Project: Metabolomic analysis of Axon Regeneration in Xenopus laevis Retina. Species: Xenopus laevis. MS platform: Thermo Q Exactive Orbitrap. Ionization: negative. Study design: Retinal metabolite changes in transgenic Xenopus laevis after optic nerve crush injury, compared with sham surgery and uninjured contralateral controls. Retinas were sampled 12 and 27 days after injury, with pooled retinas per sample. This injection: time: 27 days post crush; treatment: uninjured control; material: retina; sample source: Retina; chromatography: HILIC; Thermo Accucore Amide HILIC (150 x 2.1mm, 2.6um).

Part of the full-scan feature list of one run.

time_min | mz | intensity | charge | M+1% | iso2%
9.40 | 180.9724 | 2.2e4 | 1 | 4 | -
9.40 | 208.0643 | 1.4e4 | 1 | 13 | 31
9.40 | 248.9605 | 1.4e4 | - | - | -
9.40 | 174.9554 | 6.9e3 | - | - | -
9.40 | 226.9657 | 5.8e3 | - | - | -
9.40 | 89.0231 | 4.1e3 | - | - | -
9.40 | 140.9851 | 3.0e3 | - | - | -
9.40 | 248.8871 | 2.7e3 | - | - | -
9.40 | 384.9358 | 2.4e3 | - | - | -
9.42 | 137.0082 | 2.2e3 | - | - | -
9.42 | 130.9563 | 1.6e3 | - | - | -
9.43 | 87.7182 | 1.9e3 | - | - | -
9.47 | 127.0002 | 7.2e3 | - | - | -
9.47 | 262.9763 | 3.3e3 | - | - | -
9.47 | 789.4499 | 1.9e3 | - | - | -
9.56 | 180.9724 | 1.9e4 | - | - | -
9.56 | 158.9777 | 1.0e4 | - | - | -
9.56 | 102.9555 | 8.5e3 | - | - | -
9.56 | 134.8637 | 6.4e3 | - | - | -
9.56 | 172.9935 | 4.0e3 | - | - | -
9.59 | 80.9736 | 3.5e4 | - | - | -
9.59 | 105.0181 | 2.4e4 | - | - | -
9.59 | 82.9706 | 1.4e4 | - | - | -
9.59 | 226.9658 | 4.4e3 | - | - | -
9.76 | 128.9585 | 6.3e3 | - | - | -
9.82 | 172.0873 | 1.9e4 | - | - | -
9.82 | 80.9736 | 1.7e4 | - | - | -
9.82 | 105.0182 | 1.2e4 | - | - | -
9.82 | 172.8672 | 1.1e4 | - | - | -
9.82 | 119.0339 | 5.3e3 | - | - | -
9.82 | 82.9706 | 5.1e3 | - | - | -
9.82 | 180.8989 | 4.2e3 | - | - | -
9.82 | 104.9526 | 2.5e3 | - | - | -
9.83 | 180.9724 | 2.4e4 | - | - | -
9.83 | 170.8701 | 2.2e4 | - | - | -
9.83 | 132.8668 | 2.1e4 | - | - | -
9.83 | 158.9777 | 1.4e4 | - | - | -
9.83 | 248.9605 | 1.3e4 | - | - | -
9.83 | 208.0643 | 1.2e4 | - | - | -
9.83 | 134.8639 | 1.1e4 | - | - | -
9.83 | 127.0002 | 9.2e3 | - | - | -
9.83 | 170.9435 | 5.2e3 | - | - | -
9.83 | 136.8621 | 4.8e3 | - | - | -
9.83 | 316.9482 | 4.8e3 | - | - | -
9.83 | 421.2270 | 3.3e3 | - | - | -
9.83 | 264.9347 | 2.2e3 | - | - | -
9.85 | 210.9312 | 2.8e3 | - | - | -
9.85 | 87.7151 | 1.5e3 | - | - | -
9.87 | 789.4073 | 1.5e3 | - | - | -
9.89 | 158.9902 | 3.0e3 | - | - | -
9.90 | 172.0873 | 3.5e4 | - | - | -
9.90 | 80.9736 | 3.0e4 | - | - | -
9.90 | 105.0181 | 2.7e4 | - | - | -
9.90 | 180.9724 | 2.5e4 | - | - | -
9.90 | 208.0643 | 1.6e4 | - | - | -
9.90 | 102.9556 | 1.4e4 | - | - | -
9.90 | 174.9554 | 1.2e4 | - | - | -
9.90 | 119.0339 | 7.2e3 | - | - | -
9.90 | 82.9528 | 5.2e3 | - | - | -
9.90 | 130.9563 | 3.0e3 | - | - | -
9.90 | 248.8871 | 2.8e3 | - | - | -
9.90 | 172.9406 | 2.8e3 | - | - | -
9.90 | 212.9789 | 2.0e3 | - | - | -
9.90 | 244.9854 | 1.6e3 | - | - | -
9.97 | 102.9556 | 9.1e3 | - | - | -
9.97 | 127.0002 | 6.5e3 | - | - | -
9.97 | 128.9585 | 6.1e3 | - | - | -
10.01 | 87.7155 | 1.5e3 | - | - | -
10.03 | 190.9279 | 2.7e4 | - | - | -
10.03 | 82.9706 | 2.3e4 | - | - | -
10.03 | 208.0643 | 2.2e4 | 1 | 8 | 35
10.03 | 248.9605 | 2.0e4 | - | - | -
10.03 | 119.0339 | 1.7e4 | - | - | -
10.03 | 134.8638 | 1.6e4 | - | - | -
10.03 | 92.0058 | 1.5e4 | - | - | -
10.03 | 172.8672 | 1.4e4 | - | - | -
10.03 | 170.9435 | 8.5e3 | - | - | -
10.03 | 258.9160 | 8.4e3 | - | - | -
10.03 | 104.9527 | 8.0e3 | - | - | -
10.03 | 316.9481 | 6.7e3 | - | - | -
10.03 | 136.8621 | 6.7e3 | - | - | -
10.03 | 194.9882 | 6.7e3 | - | - | -
10.03 | 89.0232 | 6.5e3 | - | - | -
10.03 | 235.0835 | 6.5e3 | - | - | -
10.03 | 140.9851 | 6.0e3 | - | - | -
10.03 | 189.9310 | 5.8e3 | - | - | -
10.03 | 238.9316 | 5.3e3 | - | - | -
10.03 | 218.0932 | 5.2e3 | - | - | -
10.03 | 262.9763 | 5.2e3 | - | - | -
10.03 | 129.9748 | 4.8e3 | - | - | -
10.03 | 226.9658 | 4.7e3 | - | - | -
10.03 | 163.8387 | 4.5e3 | - | - | -
10.03 | 92.9268 | 4.3e3 | - | - | -
10.03 | 158.9902 | 3.7e3 | - | - | -
10.03 | 384.9358 | 3.4e3 | - | - | -
10.03 | 84.9499 | 3.4e3 | - | - | -
10.03 | 164.9467 | 3.3e3 | - | - | -
10.03 | 272.9318 | 3.3e3 | - | - | -
10.03 | 330.9639 | 3.3e3 | - | - | -
10.03 | 264.9346 | 3.1e3 | - | - | -
10.03 | 107.9926 | 2.9e3 | - | - | -
10.03 | 105.9593 | 2.9e3 | - | - | -
10.03 | 168.8355 | 2.9e3 | - | - | -
10.03 | 194.9148 | 2.8e3 | - | - | -
10.03 | 96.9589 | 2.8e3 | - | - | -
10.03 | 218.9632 | 2.4e3 | - | - | -
10.03 | 232.9146 | 2.2e3 | - | - | -
10.03 | 202.9870 | 2.2e3 | - | - | -
10.03 | 179.9021 | 2.1e3 | - | - | -
10.03 | 344.9794 | 2.1e3 | - | - | -
10.03 | 452.9235 | 2.0e3 | - | - | -
10.03 | 146.9650 | 2.0e3 | - | - | -
10.03 | 789.4356 | 1.9e3 | - | - | -
10.03 | 398.9514 | 1.9e3 | - | - | -
10.03 | 216.9369 | 1.7e3 | - | - | -
10.03 | 332.9223 | 1.7e3 | - | - | -
10.03 | 142.9808 | 1.7e3 | - | - | -
10.03 | 206.9441 | 1.6e3 | - | - | -
10.03 | 135.0748 | 1.6e3 | - | - | -
10.03 | 124.0063 | 1.6e3 | - | - | -
10.03 | 310.9313 | 1.6e3 | - | - | -
10.03 | 169.8732 | 1.6e3 | - | - | -
10.03 | 221.0527 | 1.6e3 | - | - | -
10.03 | 142.9742 | 1.6e3 | - | - | -
10.04 | 174.9554 | 2.1e4 | - | - | -
10.04 | 158.9777 | 1.8e4 | - | - | -
10.04 | 242.9435 | 6.0e3 | - | - | -
10.04 | 208.9342 | 6.0e3 | - | - | -
10.04 | 119.9459 | 2.3e3 | - | - | -
10.06 | 180.9724 | 2.6e4 | - | - | -
10.06 | 132.8668 | 2.5e4 | - | - | -
10.06 | 170.8701 | 2.3e4 | - | - | -
10.06 | 158.8459 | 9.6e3 | - | - | -
10.06 | 172.9934 | 6.8e3 | - | - | -
10.06 | 184.8859 | 6.4e3 | - | - | -
10.06 | 421.2270 | 5.1e3 | - | - | -
10.06 | 146.9377 | 4.0e3 | - | - | -
10.06 | 126.8800 | 3.3e3 | - | - | -
10.06 | 186.8830 | 3.2e3 | - | - | -
10.06 | 148.9489 | 2.4e3 | - | - | -
10.06 | 203.9468 | 2.3e3 | - | - | -
10.06 | 218.9595 | 2.2e3 | - | - | -
10.06 | 187.8604 | 2.1e3 | - | - | -
10.06 | 172.8295 | 2.0e3 | - | - | -
10.06 | 340.9192 | 1.9e3 | - | - | -
10.06 | 188.9326 | 1.7e3 | - | - | -
10.06 | 257.9191 | 1.6e3 | - | - | -
10.06 | 128.8770 | 1.6e3 | - | - | -
10.06 | 192.9283 | 1.5e3 | - | - | -
10.06 | 171.8704 | 1.5e3 | - | - | -
10.08 | 134.8642 | 1.1e4 | - | - | -
10.08 | 166.8324 | 5.4e3 | - | - | -
10.08 | 170.8325 | 3.9e3 | - | - | -
10.08 | 196.9465 | 3.6e3 | - | - | -
10.08 | 326.9038 | 1.8e3 | - | - | -
10.13 | 180.9724 | 1.9e4 | - | - | -
10.13 | 789.4234 | 1.8e3 | - | - | -
10.25 | 180.9723 | 1.0e4 | - | - | -
10.27 | 119.0339 | 5.9e3 | - | - | -
10.29 | 80.9736 | 3.9e4 | - | - | -
10.29 | 172.0873 | 3.1e4 | - | - | -
10.29 | 208.0643 | 1.6e4 | - | - | -
10.29 | 421.2270 | 6.0e3 | - | - | -
10.38 | 174.9554 | 3.7e4 | - | - | -
10.38 | 172.0873 | 2.6e4 | - | - | -
10.38 | 180.9724 | 2.1e4 | - | - | -
10.38 | 132.8668 | 2.0e4 | - | - | -
10.38 | 188.9712 | 1.4e4 | - | - | -
10.38 | 208.0643 | 1.3e4 | - | - | -
10.38 | 127.0002 | 1.1e4 | - | - | -
10.38 | 248.9605 | 9.4e3 | - | - | -
10.38 | 119.0339 | 6.7e3 | - | - | -
10.38 | 421.2269 | 5.4e3 | - | - | -
10.39 | 789.4241 | 1.6e3 | - | - | -
10.41 | 87.7153 | 1.7e3 | - | - | -
10.43 | 789.4043 | 2.0e3 | - | - | -
10.50 | 105.0181 | 1.9e4 | - | - | -
10.50 | 162.8382 | 1.7e4 | - | - | -
10.50 | 172.0872 | 1.6e4 | - | - | -
10.50 | 80.9736 | 1.3e4 | - | - | -
10.50 | 174.9554 | 7.1e3 | - | - | -
10.50 | 208.0643 | 6.6e3 | - | - | -
10.50 | 119.0339 | 6.1e3 | - | - | -
10.50 | 82.9706 | 5.1e3 | - | - | -
10.50 | 134.8639 | 3.2e3 | - | - | -
10.55 | 87.7135 | 1.5e3 | - | - | -
10.58 | 80.9736 | 3.3e4 | - | - | -
10.58 | 190.9278 | 1.1e4 | - | - | -
10.58 | 208.0643 | 1.1e4 | - | - | -
10.58 | 102.9556 | 7.6e3 | - | - | -
10.58 | 119.0339 | 7.5e3 | - | - | -
10.58 | 132.8668 | 6.8e3 | - | - | -
10.58 | 204.9437 | 6.7e3 | - | - | -
10.58 | 180.8990 | 4.2e3 | - | - | -
10.58 | 421.2270 | 3.1e3 | - | - | -
10.58 | 173.0906 | 2.6e3 | - | - | -
10.62 | 174.9554 | 2.9e4 | - | - | -
10.62 | 164.8353 | 1.8e4 | - | - | -
10.62 | 170.8701 | 1.0e4 | - | - | -
10.62 | 242.9435 | 6.1e3 | - | - | -
10.62 | 127.0002 | 4.1e3 | - | - | -
10.62 | 158.8460 | 3.4e3 | - | - | -
10.62 | 189.9309 | 2.8e3 | - | - | -
10.62 | 105.9592 | 2.4e3 | - | - | -
10.72 | 789.4379 | 1.6e3 | - | - | -
10.76 | 789.4204 | 1.7e3 | - | - | -
10.83 | 218.0932 | 4.6e3 | - | - | -
10.85 | 174.9554 | 2.5e4 | - | - | -
10.85 | 190.9279 | 2.3e4 | - | - | -
10.85 | 188.9712 | 1.6e4 | - | - | -
10.85 | 208.0643 | 1.3e4 | - | - | -
10.85 | 119.0339 | 1.3e4 | - | - | -
10.85 | 134.8639 | 9.7e3 | - | - | -
10.85 | 248.9605 | 9.4e3 | - | - | -
10.85 | 210.0613 | 5.5e3 | - | - | -
10.85 | 242.9435 | 4.9e3 | - | - | -
10.85 | 194.9882 | 4.6e3 | - | - | -
10.85 | 158.8458 | 4.6e3 | - | - | -
10.85 | 164.9265 | 4.5e3 | - | - | -
10.85 | 262.9763 | 3.6e3 | - | - | -
10.85 | 129.9748 | 2.3e3 | - | - | -
10.85 | 128.8770 | 2.0e3 | - | - | -
10.85 | 170.8325 | 1.9e3 | - | - | -
10.85 | 232.9145 | 1.5e3 | - | - | -
10.86 | 316.9480 | 3.6e3 | - | - | -
10.86 | 140.9851 | 3.2e3 | - | - | -
10.86 | 208.9342 | 2.2e3 | - | - | -
10.86 | 344.9793 | 1.7e3 | - | - | -
10.86 | 203.9467 | 1.7e3 | - | - | -
10.90 | 87.7158 | 1.8e3 | - | - | -
10.93 | 87.7162 | 1.4e3 | - | - | -
10.95 | 188.9712 | 6.0e3 | - | - | -
11.06 | 160.8412 | 1.6e4 | - | - | -
11.06 | 162.8383 | 1.4e4 | - | - | -
11.14 | 174.9554 | 3.0e4 | - | - | -
11.14 | 180.9724 | 1.8e4 | - | - | -
11.14 | 208.0643 | 1.5e4 | - | - | -
11.14 | 119.0339 | 1.3e4 | - | - | -
11.14 | 128.9585 | 8.8e3 | - | - | -
11.14 | 248.9605 | 8.7e3 | - | - | -
11.14 | 134.8639 | 8.5e3 | - | - | -
11.14 | 242.9435 | 8.4e3 | - | - | -
11.14 | 127.0002 | 7.5e3 | - | - | -
11.14 | 82.9529 | 6.0e3 | - | - | -
11.14 | 210.0614 | 5.8e3 | - | - | -
11.14 | 134.8650 | 5.3e3 | - | - | -
11.14 | 136.8621 | 4.2e3 | - | - | -
11.14 | 105.9592 | 4.1e3 | - | - | -
11.14 | 316.9480 | 2.2e3 | - | - | -
11.16 | 87.7121 | 1.7e3 | - | - | -
11.25 | 172.0872 | 8.2e3 | - | - | -
11.32 | 789.3766 | 1.5e3 | - | - | -
11.33 | 80.9736 | 2.6e4 | - | - | -
11.37 | 174.9554 | 3.9e4 | - | - | -
11.37 | 208.0643 | 3.1e4 | 1 | 12 | 33
11.37 | 132.8668 | 3.1e4 | - | - | -
11.37 | 180.9724 | 2.5e4 | - | - | -
11.37 | 127.0002 | 1.9e4 | - | - | -
11.37 | 119.0339 | 1.7e4 | - | - | -
11.37 | 92.0058 | 1.4e4 | - | - | -
11.37 | 128.9586 | 1.1e4 | - | - | -
11.37 | 82.9529 | 1.1e4 | - | - | -
11.37 | 421.2270 | 9.8e3 | - | - | -
11.37 | 136.8621 | 9.3e3 | - | - | -
11.37 | 105.9592 | 7.8e3 | - | - | -
11.37 | 248.9605 | 7.7e3 | - | - | -
11.37 | 235.0835 | 6.8e3 | - | - | -
11.37 | 194.9882 | 5.4e3 | - | - | -
11.37 | 218.0932 | 4.5e3 | - | - | -
11.37 | 195.8103 | 4.5e3 | - | - | -
11.37 | 170.8324 | 3.9e3 | - | - | -
11.37 | 262.9763 | 3.2e3 | - | - | -
11.42 | 87.7103 | 1.6e3 | - | - | -
11.49 | 164.8353 | 3.0e4 | - | - | -
11.49 | 174.9554 | 2.0e4 | - | - | -
11.49 | 82.9529 | 2.0e4 | - | - | -
11.49 | 102.9556 | 1.6e4 | - | - | -
11.49 | 119.0339 | 1.1e4 | - | - | -
11.49 | 127.0002 | 8.3e3 | - | - | -
11.49 | 84.9499 | 6.7e3 | - | - | -
11.49 | 128.9585 | 6.6e3 | - | - | -
11.51 | 87.7112 | 1.5e3 | - | - | -
11.58 | 105.9592 | 5.6e3 | - | - | -
11.60 | 134.8639 | 2.9e4 | - | - | -
11.60 | 208.9342 | 2.5e4 | - | - | -
11.60 | 174.9554 | 2.0e4 | - | - | -
11.60 | 161.8415 | 1.7e4 | - | - | -
11.60 | 195.8108 | 1.3e4 | - | - | -
11.60 | 136.8621 | 1.3e4 | - | - | -
11.60 | 188.9712 | 1.1e4 | - | - | -
11.60 | 166.8324 | 1.1e4 | - | - | -
11.60 | 210.9313 | 9.5e3 | - | - | -
11.60 | 127.0002 | 9.1e3 | - | - | -
11.60 | 159.8443 | 8.2e3 | - | - | -
11.60 | 189.8575 | 5.9e3 | - | - | -
11.60 | 105.0182 | 5.8e3 | - | - | -
11.60 | 170.8325 | 5.3e3 | - | - | -
11.60 | 102.9556 | 4.5e3 | - | - | -
11.60 | 242.9434 | 3.8e3 | - | - | -
11.60 | 130.9563 | 3.8e3 | - | - | -
11.60 | 168.8354 | 3.7e3 | - | - | -
11.60 | 172.8295 | 3.4e3 | - | - | -
11.60 | 169.8732 | 3.0e3 | - | - | -
11.60 | 262.9761 | 2.7e3 | - | - | -
11.60 | 381.1603 | 1.6e3 | - | - | -
11.61 | 789.3839 | 2.1e3 | - | - | -
11.65 | 80.9736 | 1.8e4 | - | - | -
11.65 | 82.9528 | 1.8e4 | - | - | -
11.65 | 140.9851 | 4.2e3 | - | - | -
11.65 | 158.9777 | 2.4e3 | - | - | -
11.65 | 228.9027 | 1.8e3 | - | - | -
11.67 | 789.3986 | 2.1e3 | - | - | -
11.70 | 82.9706 | 2.8e4 | - | - | -
11.70 | 132.8668 | 2.8e4 | - | - | -
11.70 | 119.0339 | 1.3e4 | - | - | -
11.70 | 170.8701 | 1.2e4 | - | - | -
11.70 | 94.9893 | 1.2e4 | - | - | -
11.70 | 128.9585 | 8.5e3 | - | - | -
11.70 | 92.9268 | 6.9e3 | - | - | -
11.70 | 89.0232 | 5.5e3 | - | - | -
11.70 | 202.9869 | 2.8e3 | - | - | -
11.70 | 178.9423 | 2.2e3 | - | - | -
11.70 | 206.9441 | 1.5e3 | - | - | -
11.75 | 87.7146 | 1.9e3 | - | - | -
11.79 | 255.8221 | 1.6e4 | - | - | -
11.81 | 258.0465 | 4.5e3 | - | - | -
11.81 | 87.7168 | 1.4e3 | - | - | -
11.86 | 82.9707 | 3.0e4 | - | - | -
11.86 | 92.0058 | 2.8e4 | - | - | -
11.86 | 187.8605 | 2.7e4 | - | - | -
11.86 | 170.8701 | 2.0e4 | - | - | -
11.86 | 180.9724 | 1.9e4 | - | - | -
11.86 | 172.8672 | 1.4e4 | - | - | -
11.86 | 174.9554 | 1.4e4 | - | - | -
11.86 | 92.9268 | 1.2e4 | - | - | -
11.86 | 180.8989 | 1.0e4 | - | - | -
11.86 | 93.0067 | 9.9e3 | - | - | -
11.86 | 184.8859 | 9.8e3 | - | - | -
11.86 | 188.9712 | 8.3e3 | - | - | -
11.86 | 94.9239 | 8.1e3 | - | - | -
11.86 | 94.9893 | 7.3e3 | - | - | -
11.86 | 170.9435 | 5.1e3 | - | - | -
11.86 | 135.9699 | 3.9e3 | - | - | -
11.86 | 189.9310 | 3.7e3 | - | - | -
11.86 | 137.0082 | 2.4e3 | - | - | -
11.86 | 236.0959 | 2.2e3 | - | - | -
11.86 | 166.9236 | 1.7e3 | - | - | -
11.88 | 190.9280 | 2.3e4 | - | - | -
11.88 | 256.9593 | 2.8e3 | - | - | -
11.88 | 262.9030 | 2.6e3 | - | - | -
11.88 | 136.9088 | 2.3e3 | - | - | -
11.89 | 789.3897 | 1.5e3 | - | - | -
11.93 | 158.8459 | 3.6e4 | - | - | -
11.93 | 187.8604 | 3.4e4 | - | - | -
11.93 | 255.8221 | 2.7e4 | - | - | -
11.93 | 257.8192 | 2.7e4 | - | - | -
11.93 | 201.8016 | 2.5e4 | - | - | -
11.93 | 136.8621 | 2.1e4 | - | - | -
11.93 | 189.8575 | 2.1e4 | - | - | -
11.93 | 166.8324 | 1.7e4 | - | - | -
11.93 | 193.8150 | 1.2e4 | - | - | -
11.93 | 259.8163 | 9.2e3 | - | - | -
11.93 | 155.8733 | 8.1e3 | - | - | -
11.93 | 219.8550 | 5.9e3 | - | - | -
11.93 | 186.1031 | 5.4e3 | - | - | -
11.93 | 188.8969 | 5.2e3 | - | - | -
11.93 | 167.9309 | 5.0e3 | - | - | -
11.93 | 119.9459 | 4.9e3 | - | - | -
11.93 | 140.9118 | 4.2e3 | - | - | -
11.93 | 162.8346 | 3.2e3 | - | - | -
11.93 | 142.9088 | 2.7e3 | - | - | -
11.93 | 123.9010 | 2.6e3 | - | - | -
11.93 | 152.8828 | 2.5e3 | - | - | -
11.93 | 169.9280 | 2.3e3 | - | - | -
11.93 | 146.9650 | 2.3e3 | - | - | -
11.93 | 789.3566 | 1.6e3 | - | - | -
11.93 | 150.8857 | 1.5e3 | - | - | -
11.93 | 177.8441 | 1.5e3 | - | - | -
11.96 | 212.9788 | 6.3e3 | - | - | -
11.98 | 84.9499 | 3.8e4 | - | - | -
11.98 | 82.9706 | 2.2e4 | - | - | -
11.98 | 94.9893 | 1.0e4 | - | - | -
11.98 | 107.9926 | 7.5e3 | - | - | -
11.98 | 96.9863 | 3.1e3 | - | - | -
11.98 | 68.9944 | 2.5e3 | - | - | -
11.98 | 128.9319 | 2.2e3 | - | - | -
11.98 | 87.7068 | 1.6e3 | - | - | -
12.02 | 164.8355 | 3.5e4 | - | - | -
12.02 | 87.7083 | 1.5e3 | - | - | -
12.05 | 286.0810 | 1.1e4 | - | - | -
12.05 | 135.9700 | 7.4e3 | - | - | -
12.05 | 262.9763 | 6.2e3 | - | - | -
12.05 | 307.9609 | 3.3e3 | - | - | -
12.07 | 148.0065 | 8.1e3 | - | - | -
12.07 | 188.8969 | 6.5e3 | - | - | -
12.07 | 162.9021 | 3.8e3 | - | - | -
12.07 | 206.0123 | 3.0e3 | - | - | -
12.09 | 201.8016 | 3.6e4 | - | - | -
12.09 | 255.8221 | 2.4e4 | - | - | -
12.09 | 163.8387 | 2.3e4 | - | - | -
